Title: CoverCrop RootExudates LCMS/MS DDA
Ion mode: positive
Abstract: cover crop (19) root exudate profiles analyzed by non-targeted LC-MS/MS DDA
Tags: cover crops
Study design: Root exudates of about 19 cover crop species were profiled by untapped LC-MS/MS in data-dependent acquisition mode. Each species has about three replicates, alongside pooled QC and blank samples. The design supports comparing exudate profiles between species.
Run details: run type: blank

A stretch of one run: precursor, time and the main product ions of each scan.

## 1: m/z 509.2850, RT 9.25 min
-----
79.0635 : 0.62
119.0885 : 0.55
153.1193 : 0.57
235.1356 : 0.53
275.1530 : 0.57
293.1515 : 0.52
363.2928 : 0.57
377.2360 : 0.78
391.2433 : 0.85
427.2897 : 0.75
449.2865 : 0.71
449.3095 : 0.56
491.3505 : 0.66
501.2966 : 1.00
-----

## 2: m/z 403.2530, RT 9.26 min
-----
93.0760 : 0.10
95.0824 : 0.14
135.1165 : 0.11
151.1504 : 0.09
164.0630 : 0.12
231.1052 : 0.12
249.2630 : 0.10
286.2362 : 0.09
345.2057 : 0.10
345.2747 : 0.09
363.1834 : 0.09
363.2671 : 0.12
368.1752 : 0.10
403.2487 : 1.00
-----

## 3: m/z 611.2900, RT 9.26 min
-----
204.1049 : 0.51
226.1227 : 0.74
251.1233 : 0.34
253.1013 : 0.31
275.1718 : 0.36
278.1459 : 0.81
293.1340 : 0.72
312.1919 : 0.34
327.1815 : 0.48
327.1999 : 0.34
424.2869 : 0.46
481.2834 : 0.32
530.3059 : 1.00
594.3971 : 0.52
-----

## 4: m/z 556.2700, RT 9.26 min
-----
179.1168 : 0.37
234.1303 : 0.43
252.1701 : 0.38
275.0588 : 0.38
353.1803 : 0.38
363.1906 : 0.47
373.2042 : 0.38
402.1848 : 0.49
429.2979 : 0.54
437.7934 : 0.41
449.3089 : 0.42
515.3076 : 0.51
539.3067 : 1.00
539.3928 : 0.41
-----

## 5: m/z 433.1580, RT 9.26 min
-----
123.0402 : 0.68
219.1305 : 0.33
221.1138 : 0.33
261.1474 : 0.32
279.1566 : 0.83
285.2110 : 0.61
319.1923 : 0.63
345.2789 : 0.68
346.2884 : 0.54
351.1352 : 1.00
371.2926 : 0.49
373.2349 : 0.47
415.2862 : 0.83
415.3036 : 0.67
-----

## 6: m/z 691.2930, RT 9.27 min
-----
125.1387 : 0.02
163.1270 : 0.02
275.1323 : 0.03
357.1487 : 1.00
358.1542 : 0.13
367.2078 : 0.02
468.1819 : 0.02
495.2562 : 0.02
528.8174 : 0.03
535.8240 : 0.06
626.9845 : 0.02
651.3412 : 0.02
651.3727 : 0.02
674.4090 : 0.02
-----

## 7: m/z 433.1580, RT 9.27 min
-----
123.0823 : 0.56
223.0879 : 0.32
279.1602 : 0.26
285.1998 : 0.30
319.1904 : 0.28
320.2072 : 0.24
334.2084 : 0.28
345.2843 : 0.60
351.1273 : 1.00
352.1334 : 0.33
371.2948 : 0.37
373.2377 : 0.59
375.2237 : 0.55
415.2762 : 0.24
-----

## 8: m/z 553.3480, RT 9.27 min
-----
223.0672 : 0.31
247.1682 : 0.30
264.1716 : 0.32
307.2224 : 0.46
325.1645 : 0.32
334.1728 : 0.30
415.3233 : 0.32
421.2993 : 0.47
459.2829 : 0.32
466.3212 : 0.32
468.1013 : 0.40
494.3597 : 0.41
496.4044 : 1.00
498.2689 : 0.32
-----

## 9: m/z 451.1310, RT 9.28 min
-----
123.0381 : 0.51
123.0799 : 0.56
181.1398 : 1.00
197.0874 : 0.62
261.1705 : 0.36
283.0031 : 0.42
318.2868 : 0.45
329.0994 : 0.38
333.2414 : 0.65
335.2253 : 0.94
377.2700 : 0.58
409.2485 : 0.39
416.3037 : 0.57
433.2873 : 0.42
-----

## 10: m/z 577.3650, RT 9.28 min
-----
123.0803 : 0.82
175.1142 : 0.61
179.0742 : 1.00
195.1110 : 0.77
245.1667 : 0.54
245.1860 : 0.75
249.1559 : 0.54
310.1383 : 0.57
333.2188 : 0.64
419.2437 : 0.61
427.3683 : 0.57
517.3005 : 0.67
559.4110 : 0.56
559.8713 : 0.59
-----

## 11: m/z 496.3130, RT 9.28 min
-----
99.0699 : 0.17
104.1053 : 0.58
104.1116 : 0.23
107.0928 : 0.18
184.0724 : 1.00
184.0802 : 0.48
185.0749 : 0.19
334.1729 : 0.15
414.1277 : 0.28
414.1454 : 0.22
455.2685 : 0.19
460.2778 : 0.16
478.3221 : 0.50
478.3611 : 0.17
-----

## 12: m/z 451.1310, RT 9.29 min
-----
121.1092 : 0.55
123.0420 : 0.66
149.0990 : 0.50
159.1196 : 0.64
164.1217 : 0.72
175.1537 : 0.65
181.0841 : 0.52
186.1492 : 1.00
195.0991 : 0.74
224.1811 : 0.67
279.1627 : 0.67
391.2336 : 0.85
411.2140 : 0.61
444.3085 : 0.55
-----

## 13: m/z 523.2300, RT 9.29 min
-----
109.1009 : 0.64
177.1010 : 0.58
238.1534 : 0.48
253.1480 : 0.67
309.1783 : 0.54
315.2035 : 0.47
403.3109 : 0.50
409.2057 : 0.58
412.2339 : 0.59
413.2539 : 0.61
428.7146 : 0.48
458.9243 : 0.46
483.2674 : 0.47
495.2186 : 1.00
-----

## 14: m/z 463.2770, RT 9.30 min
-----
121.1013 : 0.52
201.1679 : 0.48
209.0861 : 0.56
239.1765 : 0.38
375.2856 : 0.77
377.1909 : 0.42
401.3095 : 0.56
403.2864 : 1.00
405.3102 : 0.38
409.2874 : 0.48
411.7405 : 0.40
423.2528 : 0.97
445.3031 : 0.37
445.3471 : 0.37
-----

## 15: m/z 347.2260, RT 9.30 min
-----
94.0800 : 0.13
121.1026 : 0.09
129.0752 : 0.12
147.1203 : 0.08
159.1229 : 0.09
165.1313 : 0.07
185.1342 : 0.07
187.0417 : 0.08
197.0998 : 0.13
224.1004 : 0.07
269.0975 : 0.07
289.2142 : 1.00
290.2176 : 0.27
347.2266 : 0.07
-----

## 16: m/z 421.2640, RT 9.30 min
-----
111.0823 : 0.27
123.0815 : 0.43
123.1139 : 0.23
133.1088 : 0.35
155.0907 : 0.23
219.1439 : 0.24
238.1218 : 0.24
239.1797 : 0.29
249.1823 : 0.42
266.2682 : 0.23
359.2958 : 1.00
361.2369 : 0.26
361.2673 : 0.53
386.2968 : 0.23
-----

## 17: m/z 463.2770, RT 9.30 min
-----
137.0950 : 0.17
195.0124 : 0.17
281.1506 : 0.16
375.2899 : 0.23
376.1960 : 0.18
394.2124 : 0.20
401.3051 : 0.32
403.2555 : 0.20
405.2814 : 0.24
405.2975 : 0.26
423.2185 : 0.21
423.2509 : 0.72
445.2972 : 0.31
463.2758 : 1.00
-----

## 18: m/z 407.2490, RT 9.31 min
-----
121.0667 : 0.40
177.0943 : 0.39
208.1766 : 0.41
310.0964 : 0.42
319.2272 : 1.00
319.2631 : 0.46
321.2194 : 0.45
348.2608 : 0.36
349.2247 : 0.38
349.2388 : 0.43
349.2755 : 0.92
367.1829 : 0.40
390.2789 : 0.81
407.2469 : 0.69
-----

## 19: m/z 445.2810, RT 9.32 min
-----
165.1691 : 0.85
177.0925 : 0.58
193.0933 : 0.65
201.1718 : 0.64
205.0821 : 1.00
227.1873 : 0.65
274.1550 : 0.54
343.6624 : 0.59
361.1934 : 0.57
387.2183 : 0.74
388.2191 : 0.59
401.2602 : 0.59
404.2379 : 0.83
405.2620 : 0.59
-----

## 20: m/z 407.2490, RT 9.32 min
-----
119.0862 : 0.40
123.1195 : 0.34
147.1105 : 0.30
181.0930 : 0.51
271.0574 : 0.33
319.2212 : 0.88
319.2673 : 0.41
345.2901 : 0.35
349.2433 : 0.39
349.2599 : 0.48
349.2768 : 0.49
361.2776 : 0.31
389.2658 : 1.00
407.2535 : 0.49
-----

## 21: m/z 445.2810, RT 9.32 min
-----
123.1185 : 1.00
153.1096 : 0.61
181.0464 : 0.55
201.1703 : 0.50
203.1150 : 0.43
222.1228 : 0.41
228.1519 : 0.42
258.1518 : 0.47
304.1616 : 0.51
319.2231 : 0.45
363.1064 : 0.52
387.2704 : 0.53
404.2552 : 0.65
405.2397 : 0.50
-----

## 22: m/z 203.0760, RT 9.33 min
-----
105.0708 : 0.72
121.0651 : 0.37
128.0624 : 0.36
129.0742 : 0.26
131.0502 : 0.32
141.0699 : 0.28
142.0781 : 0.71
145.0649 : 0.75
146.0710 : 0.57
152.0634 : 0.31
161.0959 : 1.00
170.0709 : 0.45
174.0678 : 0.50
185.0937 : 0.28
-----

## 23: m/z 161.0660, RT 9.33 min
-----
77.0391 : 0.26
91.0533 : 0.34
103.0526 : 0.16
105.0709 : 1.00
115.0561 : 0.44
117.0687 : 0.15
121.0652 : 0.72
128.0684 : 0.28
131.0484 : 0.95
131.0569 : 0.47
132.0536 : 0.24
133.1063 : 0.18
145.0650 : 0.52
146.0744 : 0.77
-----

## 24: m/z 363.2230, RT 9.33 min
-----
95.0946 : 1.00
97.0719 : 0.89
109.0981 : 0.80
121.1007 : 0.56
135.1146 : 0.59
149.1347 : 0.57
159.1194 : 0.48
196.1478 : 0.79
207.1368 : 0.60
305.2120 : 0.70
306.2691 : 0.72
322.1281 : 0.44
323.2090 : 0.57
354.8594 : 0.54
-----

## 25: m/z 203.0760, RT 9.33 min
-----
105.0703 : 0.74
121.0657 : 0.81
129.0699 : 0.41
133.1012 : 0.26
141.0682 : 0.38
142.0760 : 0.60
145.0636 : 0.81
146.0729 : 1.00
160.0907 : 0.36
161.0958 : 0.76
170.0675 : 0.28
170.0780 : 0.52
174.0651 : 0.27
185.1015 : 0.52
-----

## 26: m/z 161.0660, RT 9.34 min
-----
91.0562 : 0.28
103.0558 : 0.19
105.0695 : 0.43
105.0766 : 0.19
116.0615 : 0.18
117.0705 : 0.30
121.0646 : 0.56
121.0736 : 0.15
127.0563 : 0.20
128.0623 : 0.52
131.0471 : 0.60
132.0548 : 0.14
145.0656 : 0.49
146.0726 : 1.00
-----

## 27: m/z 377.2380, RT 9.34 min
-----
66.0457 : 0.05
109.1064 : 0.06
261.1526 : 0.06
289.2531 : 0.51
295.1940 : 0.05
315.2589 : 0.11
319.2252 : 0.08
331.2616 : 0.06
331.2747 : 0.11
337.2142 : 0.07
359.2570 : 1.00
359.2790 : 0.11
360.2606 : 0.11
377.2401 : 0.06
-----

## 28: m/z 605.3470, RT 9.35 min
-----
259.1381 : 0.23
359.2617 : 0.35
379.2500 : 0.39
391.2111 : 0.43
407.2003 : 0.48
427.2511 : 0.24
433.2239 : 0.30
433.2612 : 0.28
437.2499 : 0.24
451.2352 : 1.00
536.7361 : 0.24
545.2699 : 0.30
545.3439 : 0.37
565.3307 : 0.26
-----

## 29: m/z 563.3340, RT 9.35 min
-----
250.1408 : 0.53
251.1222 : 0.61
295.1603 : 0.58
305.2106 : 0.98
315.2009 : 0.56
346.1208 : 0.91
403.6633 : 0.69
434.3063 : 0.72
449.2819 : 0.53
501.3580 : 0.91
503.3458 : 1.00
505.3134 : 0.63
514.9620 : 0.59
523.2442 : 0.63
-----

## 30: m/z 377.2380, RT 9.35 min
-----
188.1585 : 0.06
261.1467 : 0.06
289.2383 : 0.09
289.2526 : 0.44
290.2588 : 0.07
290.2757 : 0.09
295.1690 : 0.08
315.2680 : 0.12
316.2680 : 0.07
331.2749 : 0.05
337.1737 : 0.05
359.2570 : 1.00
360.2643 : 0.29
377.2356 : 0.28
-----

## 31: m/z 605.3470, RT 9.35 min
-----
149.1407 : 0.44
155.0118 : 0.32
287.2122 : 0.40
361.2668 : 0.30
390.1110 : 0.40
391.2030 : 0.35
391.2159 : 0.35
419.2151 : 0.32
451.2335 : 1.00
483.2683 : 0.39
529.6130 : 0.29
545.3477 : 0.34
587.3820 : 0.29
587.4248 : 0.35
-----

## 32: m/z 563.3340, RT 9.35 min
-----
164.0763 : 0.36
179.1159 : 0.39
195.1041 : 0.35
233.0818 : 0.50
276.1665 : 0.46
321.2244 : 0.36
349.2062 : 0.35
369.1070 : 0.47
434.0941 : 0.42
475.3535 : 0.99
503.3424 : 1.00
505.3471 : 0.58
545.3389 : 0.47
545.3615 : 0.48
-----

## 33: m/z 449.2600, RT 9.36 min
-----
111.0468 : 0.57
121.1038 : 0.42
151.1503 : 0.43
203.0966 : 0.55
335.2244 : 0.74
387.3017 : 0.66
387.3254 : 1.00
388.2852 : 0.54
388.3322 : 0.58
389.2213 : 0.82
389.2352 : 0.75
389.2664 : 0.93
390.2694 : 0.78
404.2922 : 0.42
-----

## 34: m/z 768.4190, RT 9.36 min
-----
142.0986 : 0.02
184.2088 : 0.02
269.1627 : 0.02
329.2046 : 0.03
435.3102 : 0.06
559.2740 : 0.01
591.4222 : 0.02
670.3185 : 0.03
685.3151 : 0.02
686.2805 : 0.03
686.3073 : 0.03
687.3298 : 0.02
741.3869 : 0.02
768.4247 : 1.00
-----

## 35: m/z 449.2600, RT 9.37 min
-----
141.0938 : 0.28
223.0987 : 0.24
239.0918 : 0.23
277.1421 : 0.50
313.2573 : 0.33
317.2021 : 0.24
361.2760 : 0.54
362.2679 : 0.23
373.2407 : 0.23
389.2322 : 0.90
389.2631 : 0.53
391.2415 : 0.28
391.2886 : 0.23
431.2809 : 1.00
-----

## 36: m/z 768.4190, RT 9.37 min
-----
237.1181 : 0.02
237.1523 : 0.02
415.2374 : 0.02
418.1804 : 0.02
433.3050 : 0.02
435.2927 : 0.02
549.6299 : 0.02
685.2828 : 0.03
686.2601 : 0.03
686.2916 : 0.08
686.3183 : 0.02
687.2930 : 0.05
687.3242 : 0.03
768.4236 : 1.00
-----

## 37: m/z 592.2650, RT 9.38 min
-----
105.0698 : 0.20
144.0757 : 0.18
233.1697 : 0.20
267.1315 : 0.14
269.1430 : 0.17
277.1017 : 0.17
468.8541 : 0.17
518.2733 : 1.00
518.3046 : 0.18
518.7766 : 0.78
519.2600 : 0.17
533.3610 : 0.14
555.3006 : 0.17
570.3169 : 0.18
-----

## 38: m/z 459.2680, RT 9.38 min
-----
112.0516 : 0.21
217.1235 : 0.27
281.1706 : 0.23
293.2086 : 0.20
336.1577 : 0.94
337.1425 : 0.20
337.1586 : 0.84
371.2474 : 0.22
377.1791 : 1.00
378.1728 : 0.26
378.1905 : 0.49
389.6957 : 0.20
401.2702 : 0.43
419.2097 : 0.19
-----

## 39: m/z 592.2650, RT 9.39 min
-----
105.0701 : 0.20
144.0798 : 0.15
166.0930 : 0.17
251.1235 : 0.14
268.1774 : 0.15
319.2251 : 0.15
393.2619 : 0.15
449.2011 : 0.21
462.3701 : 0.14
501.8307 : 0.15
518.2756 : 1.00
518.7759 : 0.26
519.2850 : 0.18
519.3126 : 0.38
-----

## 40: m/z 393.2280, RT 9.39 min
-----
111.0798 : 0.42
121.1055 : 0.46
123.0816 : 0.62
179.1803 : 0.41
203.1083 : 0.86
217.2026 : 0.45
225.1907 : 1.00
243.1013 : 0.42
251.1827 : 0.47
282.1521 : 0.50
296.2643 : 0.41
333.2570 : 0.62
335.2262 : 0.87
353.2177 : 0.56
-----

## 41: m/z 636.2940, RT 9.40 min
-----
133.0832 : 0.70
133.0876 : 0.33
179.1442 : 0.32
353.1946 : 0.35
438.9574 : 0.32
463.2324 : 0.32
475.0009 : 0.36
482.2592 : 0.58
511.3396 : 0.57
562.2971 : 0.80
562.8149 : 1.00
576.3627 : 0.39
608.6813 : 0.54
609.3635 : 0.37
-----

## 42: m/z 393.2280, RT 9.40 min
-----
109.0973 : 0.52
117.0643 : 0.45
123.0405 : 0.69
123.0784 : 0.71
135.1191 : 0.43
165.1736 : 0.47
174.0776 : 0.52
277.1775 : 0.62
291.1926 : 0.45
335.2124 : 1.00
347.1841 : 0.51
352.2066 : 0.59
353.1987 : 0.86
375.2509 : 0.87
-----

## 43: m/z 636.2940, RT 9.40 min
-----
107.0862 : 1.00
221.1678 : 0.81
265.0872 : 0.65
317.1870 : 0.72
320.0381 : 0.61
359.1776 : 0.64
393.3006 : 0.78
433.2994 : 0.93
519.3210 : 0.62
549.3557 : 0.93
562.3040 : 0.99
563.3517 : 0.83
568.3013 : 0.81
579.3188 : 0.71
-----

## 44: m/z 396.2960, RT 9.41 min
-----
85.1025 : 0.14
89.0597 : 1.00
95.0897 : 0.09
133.0828 : 0.57
133.0919 : 0.40
151.0936 : 0.08
170.1068 : 0.08
231.1412 : 0.22
239.1491 : 0.09
338.2388 : 0.09
351.2677 : 0.12
355.1894 : 0.10
357.1525 : 0.09
396.2976 : 0.08
-----

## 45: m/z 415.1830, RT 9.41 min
-----
79.0548 : 0.45
107.0946 : 0.43
135.1167 : 0.56
154.0613 : 0.32
159.1097 : 0.82
176.0726 : 0.39
251.1433 : 0.36
275.1781 : 0.58
277.1352 : 0.37
277.1646 : 0.42
283.2616 : 1.00
298.1301 : 0.60
338.2477 : 0.35
355.1946 : 0.50
-----

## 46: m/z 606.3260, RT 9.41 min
-----
105.0721 : 0.38
222.1237 : 0.27
277.1770 : 0.32
363.2223 : 0.62
390.2349 : 0.35
419.2033 : 1.00
420.2098 : 0.28
423.2347 : 0.99
451.2408 : 0.82
452.2384 : 0.34
465.2610 : 0.32
493.3215 : 0.28
519.3604 : 0.27
606.3230 : 0.55
-----

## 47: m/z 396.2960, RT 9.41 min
-----
89.0607 : 1.00
109.0635 : 0.05
119.0965 : 0.06
133.0872 : 0.69
134.0918 : 0.09
170.9981 : 0.04
177.1116 : 0.13
183.1226 : 0.06
195.1237 : 0.11
231.1417 : 0.05
239.1444 : 0.05
239.1527 : 0.14
357.1473 : 0.16
359.1954 : 0.04
-----

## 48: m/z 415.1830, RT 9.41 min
-----
123.0751 : 0.49
165.1246 : 0.45
175.1094 : 0.60
182.1069 : 0.49
229.0986 : 0.47
259.1579 : 0.45
277.1348 : 0.97
284.2143 : 1.00
294.2614 : 0.55
301.1521 : 0.99
304.1651 : 0.53
316.1740 : 0.63
333.1569 : 0.89
375.1978 : 0.58
-----

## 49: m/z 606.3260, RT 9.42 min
-----
207.1504 : 0.46
253.1727 : 0.35
388.2253 : 0.40
391.2043 : 0.38
397.2127 : 0.52
419.2138 : 0.99
437.2816 : 0.38
447.3122 : 0.34
451.2318 : 1.00
493.2784 : 0.40
522.3137 : 0.36
547.3414 : 0.72
588.3245 : 0.54
606.3339 : 0.70
-----

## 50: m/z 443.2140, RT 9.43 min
-----
109.1024 : 0.14
167.1076 : 0.25
183.0659 : 0.16
189.0182 : 0.21
189.0246 : 0.24
211.1372 : 0.14
217.1335 : 0.21
250.2007 : 0.22
257.1673 : 0.17
267.1479 : 0.15
315.1244 : 1.00
317.1327 : 0.73
317.1577 : 0.35
361.0872 : 0.21
-----

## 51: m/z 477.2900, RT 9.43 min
-----
153.0514 : 0.15
179.1131 : 0.20
276.0500 : 0.20
303.2431 : 0.17
319.2209 : 0.31
321.2524 : 0.17
333.1746 : 0.24
384.3091 : 0.17
389.2233 : 0.24
396.2053 : 0.19
417.3001 : 1.00
419.2186 : 0.15
420.2907 : 0.18
459.3086 : 0.36
-----

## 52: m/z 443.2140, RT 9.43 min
-----
109.1105 : 0.39
149.1378 : 0.20
167.1034 : 0.47
189.0175 : 0.50
263.1159 : 0.22
303.1974 : 0.27
315.1202 : 1.00
316.1245 : 0.19
317.1289 : 0.37
317.1411 : 0.56
317.2080 : 0.18
347.2257 : 0.25
375.1687 : 0.25
405.2391 : 0.28
-----

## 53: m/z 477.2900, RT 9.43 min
-----
305.2024 : 0.23
307.2399 : 0.22
354.7616 : 0.21
375.2560 : 0.21
377.2727 : 0.28
403.2956 : 0.40
415.3291 : 0.27
416.3345 : 0.23
417.2648 : 0.30
417.2956 : 1.00
419.2755 : 0.52
419.3096 : 0.56
431.2967 : 0.26
459.3051 : 0.47
-----

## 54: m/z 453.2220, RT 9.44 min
-----
138.0654 : 1.00
139.0673 : 0.13
150.1324 : 0.07
163.0727 : 0.07
237.1055 : 0.30
238.1214 : 0.16
239.1313 : 0.76
289.2531 : 0.06
310.3044 : 0.06
327.1393 : 0.27
337.1555 : 0.06
368.2227 : 0.06
412.2473 : 0.07
413.2885 : 0.08
-----

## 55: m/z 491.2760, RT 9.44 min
-----
153.0928 : 0.18
181.0882 : 0.40
253.1364 : 0.18
261.1552 : 0.31
305.2114 : 0.18
319.1907 : 0.62
373.2332 : 0.22
377.2306 : 1.00
391.2449 : 0.57
403.3289 : 0.31
410.1443 : 0.40
431.2750 : 0.47
433.2895 : 0.18
473.3266 : 0.37
-----

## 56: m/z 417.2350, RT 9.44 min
-----
123.0851 : 0.38
191.0658 : 0.22
205.1657 : 0.17
221.1274 : 0.27
273.1894 : 0.19
289.2504 : 0.70
293.8215 : 0.22
359.2351 : 0.93
359.2567 : 1.00
362.1898 : 0.20
371.2389 : 0.40
371.2838 : 0.18
377.2507 : 0.46
399.2485 : 0.34
-----

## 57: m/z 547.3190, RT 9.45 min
-----
234.1297 : 0.51
293.1425 : 0.62
335.1830 : 0.41
359.2181 : 0.47
487.2882 : 0.80
488.3121 : 0.68
489.3126 : 0.60
489.3444 : 0.96
498.3276 : 1.00
503.3141 : 0.46
507.2444 : 0.58
507.2822 : 0.43
529.3446 : 0.56
538.7786 : 0.89
-----

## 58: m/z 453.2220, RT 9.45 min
-----
123.0491 : 0.07
138.0657 : 1.00
139.0701 : 0.08
179.1112 : 0.07
237.1138 : 0.48
238.1222 : 0.09
239.1292 : 0.58
327.1297 : 0.08
327.1411 : 0.21
353.1946 : 0.08
355.2292 : 0.11
371.1690 : 0.11
397.1766 : 0.09
453.2258 : 0.22
-----

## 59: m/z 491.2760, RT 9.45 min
-----
181.0822 : 0.23
195.1099 : 0.27
253.1389 : 0.14
261.1449 : 0.36
319.1912 : 1.00
320.1880 : 0.14
369.1039 : 0.32
377.2326 : 0.70
391.2315 : 0.16
391.2471 : 0.25
429.3313 : 0.20
431.2712 : 0.20
431.3071 : 0.20
433.2494 : 0.19
-----

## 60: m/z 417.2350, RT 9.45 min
-----
127.1137 : 0.46
139.1120 : 0.36
187.1505 : 0.41
278.2994 : 0.37
279.1632 : 0.90
289.2658 : 1.00
315.2763 : 0.43
319.1942 : 0.45
335.8267 : 0.39
358.2345 : 0.61
359.2605 : 0.51
377.2039 : 0.43
377.2436 : 0.55
377.2636 : 0.45
-----
